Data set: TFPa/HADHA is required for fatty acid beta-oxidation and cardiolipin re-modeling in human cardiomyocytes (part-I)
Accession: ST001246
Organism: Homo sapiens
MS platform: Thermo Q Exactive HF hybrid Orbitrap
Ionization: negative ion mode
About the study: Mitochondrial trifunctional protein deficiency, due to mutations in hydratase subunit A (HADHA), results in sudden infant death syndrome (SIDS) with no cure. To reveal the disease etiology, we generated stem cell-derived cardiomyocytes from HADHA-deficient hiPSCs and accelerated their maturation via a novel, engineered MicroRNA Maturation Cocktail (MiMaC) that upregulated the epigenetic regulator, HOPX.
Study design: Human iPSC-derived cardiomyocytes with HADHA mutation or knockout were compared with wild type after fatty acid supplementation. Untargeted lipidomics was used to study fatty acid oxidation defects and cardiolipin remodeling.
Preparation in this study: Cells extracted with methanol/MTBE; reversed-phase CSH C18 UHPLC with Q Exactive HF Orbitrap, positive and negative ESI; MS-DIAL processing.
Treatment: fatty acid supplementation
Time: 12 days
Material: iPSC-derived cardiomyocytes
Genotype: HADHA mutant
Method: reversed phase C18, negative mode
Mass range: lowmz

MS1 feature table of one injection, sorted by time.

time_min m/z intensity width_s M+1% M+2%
4.62 736.4936 2.0e5 7 76 -
4.62 304.2479 2.0e5 19 - -
4.62 353.3426 1.5e5 3 - -
4.63 712.4936 1.8e5 7 65 -
4.63 208.3507 1.4e5 3 - -
4.64 687.5423 1.3e6 5 52 11
4.64 897.5878 9.5e5 4 53 -
4.64 190.3955 5.9e5 4 - -
4.64 763.5139 5.7e5 7 34 -
4.64 737.5384 3.6e5 6 39 -
4.64 694.4834 3.5e5 2 37 -
4.64 190.4011 3.3e5 4 - -
4.64 190.6464 2.9e5 4 - -
4.64 739.4801 2.0e5 3 - -
4.64 852.5834 1.8e5 4 - -
4.64 766.5404 1.6e5 2 - -
4.64 761.2067 1.5e5 4 - -
4.64 190.6518 1.5e5 4 - -
4.64 616.4716 1.5e5 3 - -
4.64 186.8918 1.3e5 3 - -
4.65 844.5885 1.3e5 4 - -
4.67 808.5722 2.8e5 2 45 -
4.67 302.0886 2.0e5 3 - -
4.67 142.0400 1.5e5 4 - -
4.67 829.5703 1.5e5 3 41 -
4.67 294.1795 1.5e5 4 - -
4.68 100.9324 1.3e6 10 - -
4.68 840.5774 1.3e6 3 - -
4.68 212.0199 6.9e5 5 - -
4.68 865.5803 5.2e5 4 - -
4.68 286.1116 1.3e5 3 - -
4.69 419.3200 3.3e5 7 41 -
4.69 119.0239 2.2e5 3 - -
4.69 827.5659 1.6e5 4 - -
4.69 122.0348 1.6e5 3 - -
4.69 279.2329 1.4e5 4 - -
4.69 136.8905 4.1e5 3 - -
4.69 316.1040 3.4e5 23 - -
4.69 298.1301 2.5e5 5 - -
4.69 164.0456 2.0e5 3 - -
4.69 118.0035 1.6e5 4 - -
4.70 115.9195 1.1e6 7 - -
4.70 133.0130 5.3e5 4 - -
4.70 174.0400 2.2e5 2 - -
4.70 577.4153 2.2e5 2 - -
4.70 102.9308 1.9e5 3 - -
4.70 672.4168 1.9e5 3 - -
4.70 473.2823 1.6e5 2 - -
4.70 159.9779 1.5e5 8 - -
4.71 799.5509 1.3e6 3 - -
4.71 212.1295 8.2e5 3 - -
4.71 212.0591 4.7e5 64 - -
4.71 156.9800 2.8e5 6 - -
4.72 869.5564 1.2e6 3 40 -
4.73 158.9381 1.4e6 4 - -
4.73 824.5451 1.2e6 5 56 -
4.73 221.8916 1.2e6 3 - -
4.73 812.9748 1.1e6 3 - -
4.73 159.9746 7.6e5 7 - -
4.73 222.1426 6.2e5 3 - -
4.73 221.8984 6.2e5 3 - -
4.73 209.3933 5.6e5 3 - -
4.73 735.5191 5.4e5 4 - -
4.73 671.4663 5.4e5 3 - -
4.73 851.5808 4.7e5 5 - -
4.73 836.9946 4.4e5 3 - -
4.73 808.5139 4.3e5 3 - -
4.73 196.6328 4.2e5 3 - -
4.73 222.1491 2.7e5 4 - -
4.73 820.5488 1.5e6 3 - -
4.73 738.5094 1.5e6 5 54 -
4.73 800.5477 1.4e6 7 - -
4.73 339.1999 1.1e6 4 - -
4.73 858.5286 1.0e6 2 53 -
4.73 209.3872 1.0e6 3 - -
4.73 697.4815 9.8e5 2 - -
4.73 203.3932 9.3e5 3 - -
4.73 209.1427 9.1e5 3 - -
4.73 734.4987 8.6e5 3 - -
4.73 723.4999 8.0e5 3 57 53
4.73 304.2431 7.8e5 3 - -
4.73 812.1381 7.5e5 3 232 -
4.73 714.5547 7.1e5 2 - -
4.73 875.5658 6.7e5 3 - -
4.73 876.5725 6.4e5 4 - -
4.73 184.0427 5.2e5 6 - -
4.73 203.6383 4.5e5 3 - -
4.73 202.6330 2.8e5 4 - -
4.73 813.1390 2.8e5 3 - -
4.73 784.9715 2.8e5 3 - -
4.73 481.3308 2.4e5 6 - -
4.73 917.6028 2.2e5 4 - -
4.74 821.5541 1.5e6 3 66 -
4.74 773.5824 9.2e5 3 - -
4.74 834.5859 8.1e5 3 - -
4.74 768.5569 7.2e5 2 - -
4.74 171.0055 2.6e5 3 - -
4.74 196.6376 2.6e5 3 - -
4.74 128.0341 2.1e5 3 - -
4.74 190.1290 2.0e5 4 - -
4.74 288.0307 1.7e5 10 - -
4.74 226.0904 1.6e5 5 - -
4.75 311.1687 1.5e6 4 - -
4.75 139.0060 1.3e6 5 - -
4.75 647.4665 1.0e6 3 47 -
4.75 101.6214 1.0e6 3 - -
4.75 132.0291 6.5e5 5 - -
4.75 849.5497 5.5e5 4 - -
4.75 784.5149 5.2e5 4 - -
4.75 228.3960 4.6e5 3 - -
4.76 146.0448 7.4e5 4 - -
4.76 230.0487 4.7e5 4 - -
4.76 297.1529 2.5e5 7 - -
4.76 304.2509 2.4e5 3 - -
4.76 850.5594 7.2e5 3 33 -
4.76 269.0883 4.4e5 7 - -
4.76 748.5214 4.4e5 6 - -
4.77 394.2630 1.3e6 6 - -
4.77 433.3355 6.7e5 10 25 -
4.77 101.9325 6.1e5 3 - -
4.77 767.5216 3.9e5 2 - -
4.77 508.3759 2.6e5 9 - -
4.77 112.9844 2.4e5 2 - -
4.77 164.0456 2.2e5 3 - -
4.77 791.5276 1.8e5 5 - -
4.77 393.2962 1.5e5 2 - -
4.78 134.8935 1.5e6 3 - -
4.78 358.1513 1.2e6 36 23 -
4.78 212.1308 8.4e5 14 - -
4.78 119.0239 2.1e5 4 - -
4.79 449.3125 7.7e5 3 26 -
4.79 298.1299 2.3e5 5 - -
4.79 135.8937 1.9e5 2 - -
4.79 383.1747 1.9e5 4 - -
4.79 155.0704 1.6e5 3 - -
4.80 344.1354 4.1e5 3 - -
4.80 109.0395 2.2e5 4 - -
4.80 144.0556 1.8e5 5 - -
4.80 208.3510 1.6e5 14 - -
4.80 121.0395 1.3e5 4 - -
4.80 212.0591 3.9e5 31 - -
4.80 674.4855 2.3e5 8 47 -
4.80 118.0035 1.8e5 5 - -
4.81 793.5725 3.7e5 8 - -
4.81 114.9351 2.4e5 4 - -
4.81 577.4147 2.3e5 4 - -
4.81 142.0192 2.2e5 3 - -
4.82 212.0524 1.5e5 3 - -
4.83 212.0558 2.4e5 10 - -
4.84 721.5019 1.4e6 4 - -
4.84 221.8916 4.8e5 4 - -
4.84 101.5099 4.8e5 4 - -
4.84 554.4790 2.8e5 4 50 -
4.84 101.6214 2.7e5 4 - -
4.84 221.8984 2.6e5 5 - -
4.84 222.1426 2.3e5 4 - -
4.84 210.1505 2.2e5 5 - -
4.84 544.4500 1.9e5 3 - -
4.84 662.4775 1.6e5 3 - -
4.84 135.0347 1.5e5 8 - -
4.84 228.3958 1.4e5 4 - -
4.84 568.4952 9.5e5 4 38 -
4.84 673.4821 4.8e5 14 - -
4.84 210.1442 4.1e5 4 - -
4.84 749.5823 3.2e5 4 56 -
4.84 210.3952 1.8e5 4 - -
4.85 212.1338 6.4e5 6 - -
4.85 766.5407 3.3e5 4 55 -
4.85 212.0967 1.4e5 8 - -
4.86 211.2283 1.9e5 3 - -
4.86 212.9269 1.8e5 5 - -
4.87 212.0999 1.8e5 10 - -
4.88 701.5139 7.2e5 4 40 -
4.88 723.4979 3.6e5 12 45 -
4.88 744.5630 2.8e5 3 54 -
4.88 585.3291 2.4e5 3 - -
4.88 716.5242 1.8e5 4 27 -
4.88 197.6405 1.6e5 8 - -
4.88 758.5793 1.3e6 3 51 13
4.88 501.4164 5.8e5 3 29 -
4.88 734.5348 5.3e5 2 39 38
4.88 698.5586 2.4e5 3 - -
4.88 838.9996 2.0e5 3 33 -
4.88 209.8973 1.8e5 4 - -
4.88 118.0035 1.6e5 6 - -
4.90 212.0934 2.5e5 11 - -
4.90 487.4004 1.7e5 3 - -
4.91 814.5524 1.3e6 5 25 -
4.91 209.6403 5.6e5 5 - -
4.91 209.6466 3.3e5 5 - -
4.91 209.8911 3.0e5 4 - -
4.91 216.6482 1.7e5 4 - -
4.91 820.5513 1.3e5 3 - -
4.92 743.5439 2.0e5 3 - -
4.92 204.3952 1.9e5 4 - -
4.92 688.4931 8.3e5 9 43 -
4.92 708.4984 3.2e5 3 - -
4.92 204.1502 2.2e5 4 - -
4.92 793.5391 1.9e5 6 - -
4.93 212.0161 7.8e5 12 - -
4.93 775.5984 4.1e5 4 43 -
4.93 204.1442 3.8e5 4 - -
4.93 215.8918 1.7e5 4 - -
4.94 580.4951 7.3e5 4 40 -
4.94 570.4668 3.8e5 4 - -
4.94 742.5397 3.3e5 2 - -
4.94 508.3757 1.9e5 5 - -
4.94 534.4893 1.6e5 3 - -
4.94 256.0829 1.4e5 5 - -
4.95 796.5512 3.5e5 4 50 -
4.95 597.4853 3.2e5 3 - -
4.96 184.6274 1.5e5 4 - -
4.97 873.5886 2.9e5 4 61 -
4.97 298.1301 2.5e5 5 - -
4.97 211.2275 2.0e5 5 - -
4.97 212.9264 1.8e5 5 - -
4.97 212.0651 8.8e5 18 - -
4.97 393.3740 2.7e5 3 - -
4.97 434.3388 1.9e5 4 - -
4.98 892.6091 5.7e5 9 51 -
4.98 792.5625 4.5e5 4 - -
4.98 212.0900 4.3e5 33 - -
4.98 901.5830 2.5e5 3 - -
4.98 279.2329 2.1e5 5 - -
4.98 772.5306 2.0e5 3 66 -
4.98 210.6486 1.5e5 3 - -
4.99 197.1363 5.9e5 10 - -
4.99 197.3872 2.6e5 11 - -
4.99 215.8984 2.2e5 10 - -
4.99 304.2474 2.2e5 13 - -
4.99 178.0613 1.6e5 3 - -
5.00 212.0198 7.7e5 8 - -
5.00 359.1533 2.3e5 16 - -
5.00 212.0533 1.6e5 6 - -
5.00 159.0665 1.4e5 8 - -
5.00 778.5618 1.0e6 4 37 -
5.00 212.1325 8.0e5 6 8 -
5.00 197.1422 3.1e5 11 - -
5.00 788.1469 1.7e5 4 - -
5.00 619.4619 1.6e5 3 - -
5.00 749.9154 1.6e5 4 - -
5.00 212.0966 1.6e5 9 - -
5.01 223.0278 3.1e5 3 - -
5.02 313.0786 1.3e6 3 22 12
5.02 849.4599 1.1e6 4 47 17
5.02 239.0594 9.6e5 3 - -
5.02 165.0400 6.8e5 3 - -
5.02 187.3836 6.8e5 5 - -
5.02 187.3890 3.7e5 5 - -
5.02 187.6345 2.9e5 5 - -
5.02 187.6397 1.9e5 4 - -
5.02 939.5988 1.8e5 4 - -
5.02 393.2955 1.7e5 5 - -
5.05 191.1310 3.6e5 4 - -
5.05 899.6036 3.5e5 4 60 -
5.05 191.1365 2.1e5 4 - -
5.05 191.3821 1.6e5 4 - -
5.05 846.5287 1.5e5 2 - -
5.05 100.9324 1.5e6 9 - -
5.05 134.8935 8.2e5 3 - -
5.05 304.2430 1.7e5 8 - -
5.05 465.3261 1.5e5 4 - -
5.06 716.5157 4.3e5 5 12 -
5.07 212.0557 2.4e5 12 - -
5.07 208.3511 1.5e5 10 - -
5.08 148.0506 1.3e5 10 - -
5.08 114.9350 3.3e5 2 - -
5.08 759.5188 3.0e5 4 - -
5.08 122.0348 1.8e5 3 - -
5.08 123.9009 1.5e5 5 - -
5.09 212.1295 7.7e5 7 - -
5.09 696.4982 3.9e5 3 64 -
5.10 489.3952 7.5e5 4 32 -
5.10 142.0192 2.3e5 12 18 -
5.10 508.3501 1.7e5 3 - -
5.10 798.5656 1.7e5 2 - -
5.10 521.3851 1.7e5 7 - -
5.10 473.2826 1.6e5 3 - -
5.10 389.2912 1.6e5 8 - -
5.10 788.9430 1.5e5 6 - -
5.10 116.9333 1.5e5 5 - -
5.10 418.3259 1.4e5 7 - -
5.11 889.5826 1.5e6 4 49 14
5.11 864.5757 1.3e6 3 54 -
5.11 115.9195 8.4e5 4 - -
5.11 136.8905 7.8e5 5 - -
5.11 826.5593 7.2e5 3 - -
5.11 827.5600 6.1e5 3 - -
5.11 367.2442 6.1e5 3 - -
5.11 139.0060 5.9e5 4 - -
5.11 101.9325 4.5e5 5 - -
5.11 133.0131 4.3e5 5 - -
5.11 786.5311 4.3e5 7 55 -
5.11 760.5165 3.9e5 5 41 -
5.11 774.5693 3.9e5 3 - -
5.11 743.5270 3.9e5 6 - -
5.11 114.9351 3.8e5 3 - -
5.11 287.9944 3.5e5 10 - -
5.11 135.8937 3.2e5 4 - -
5.11 837.5482 3.2e5 7 - -
5.11 744.5249 3.0e5 3 - -
5.11 116.9273 3.0e5 12 - -
5.11 763.5332 2.6e5 3 - -
5.11 383.1748 2.6e5 8 - -
5.11 269.2487 2.2e5 11 - -
5.11 102.9308 2.1e5 2 - -
5.11 156.9800 2.1e5 5 - -
5.11 311.1689 2.0e5 3 - -
5.11 197.3928 1.4e5 11 - -
5.11 174.0399 1.3e5 4 - -
5.12 394.2632 4.8e5 4 - -
5.12 159.9746 4.6e5 5 - -
5.12 901.6110 2.6e5 4 - -
5.12 164.0456 2.0e5 10 - -
5.13 116.0242 1.9e5 9 - -
5.13 119.0239 1.9e5 7 - -
5.14 899.6035 1.5e6 4 57 -
5.14 836.5828 1.3e6 4 50 -
5.14 344.1355 7.2e5 6 - -
5.14 873.5880 3.6e5 4 47 -
5.14 822.5669 3.5e5 3 41 -
5.14 450.3153 3.4e5 6 - -
5.14 508.3768 3.1e5 3 - -
5.14 298.1300 2.8e5 12 - -
5.14 577.4150 2.6e5 7 - -
5.14 585.4859 2.0e5 2 - -
5.14 796.5514 2.0e5 4 28 -
5.14 294.1793 1.4e5 5 - -
5.15 854.5926 1.4e6 4 61 13
5.15 419.3199 3.7e5 9 33 -
5.15 568.4951 3.1e5 4 41 -
5.15 157.0509 1.8e5 7 - -
5.15 369.2409 1.7e5 2 - -
5.15 286.1117 1.5e5 7 - -
5.15 558.4660 1.4e5 2 - -
5.15 688.4934 1.4e5 4 - -
5.16 582.5111 5.2e5 4 53 -
5.16 533.4067 1.5e5 3 27 -
5.17 612.5215 2.0e5 4 53 -
5.17 142.0400 1.7e5 5 - -
5.17 588.4772 1.6e5 4 - -
5.17 109.0395 2.7e5 13 - -
5.17 302.0887 2.2e5 6 - -
5.17 114.9351 2.0e5 4 - -
5.17 598.5063 1.6e5 3 25 -
5.17 107.0239 1.4e5 9 - -
5.18 812.5833 1.0e6 3 54 -
5.18 449.3126 9.5e5 8 - -
5.18 106.0398 4.0e5 13 - -
5.18 211.2288 2.3e5 5 - -
5.18 212.9255 2.2e5 5 - -
5.18 134.0349 1.8e5 6 - -
5.18 552.5006 1.7e5 3 - -
5.18 121.0396 1.5e5 8 - -
5.18 159.0666 1.4e5 6 - -
5.18 393.2850 1.3e5 3 - -
5.19 786.5673 4.5e5 3 48 -
5.19 118.0399 3.9e5 22 - -
5.19 316.1041 3.7e5 23 - -
5.19 132.0556 2.6e5 12 - -
5.19 288.0309 2.0e5 3 - -
5.19 776.5831 1.7e5 5 68 -
5.19 615.4963 1.5e5 4 - -
5.20 120.0555 3.3e5 12 - -
5.20 130.0399 2.7e5 19 - -
5.20 144.0556 2.6e5 8 - -
5.20 481.3308 1.8e5 4 - -
5.21 212.0201 7.2e5 3 - -
5.21 918.6246 2.7e5 3 63 -
5.21 230.0488 2.4e5 5 - -
5.21 241.2170 2.2e5 19 - -
5.21 596.5265 1.5e5 5 - -
5.24 212.0166 8.6e5 13 - -
5.24 822.4405 8.4e5 4 59 -
5.24 785.5098 4.7e5 3 42 -
5.24 804.5165 4.3e5 5 40 -
5.24 723.5764 4.3e5 4 - -
5.24 838.5987 3.7e5 4 61 -
5.24 325.1842 3.0e5 6 - -
5.24 742.5301 2.7e5 2 - -
5.24 908.5683 1.9e5 3 - -
5.24 907.5650 1.8e5 2 - -
5.25 180.6334 1.1e6 4 - -
5.25 180.8792 8.7e5 4 - -
5.25 180.8843 4.7e5 4 - -
5.25 722.8873 4.6e5 1 - -
5.25 718.4839 2.8e5 4 - -
5.25 101.7339 1.8e5 3 - -
5.25 699.3568 1.8e5 2 - -
5.25 215.8995 1.6e5 9 - -
5.25 116.9273 2.9e5 2 - -
5.25 212.0933 2.5e5 15 - -
5.25 1054.7883 1.8e5 3 94 -
5.26 715.5769 2.6e5 4 - -
5.26 736.5284 1.8e5 5 - -
5.27 854.5899 8.8e5 4 59 10
5.27 777.6049 2.1e5 3 - -
5.29 212.1298 8.4e5 16 - -
5.29 208.3526 1.7e5 15 - -
5.29 212.1331 7.3e5 9 - -
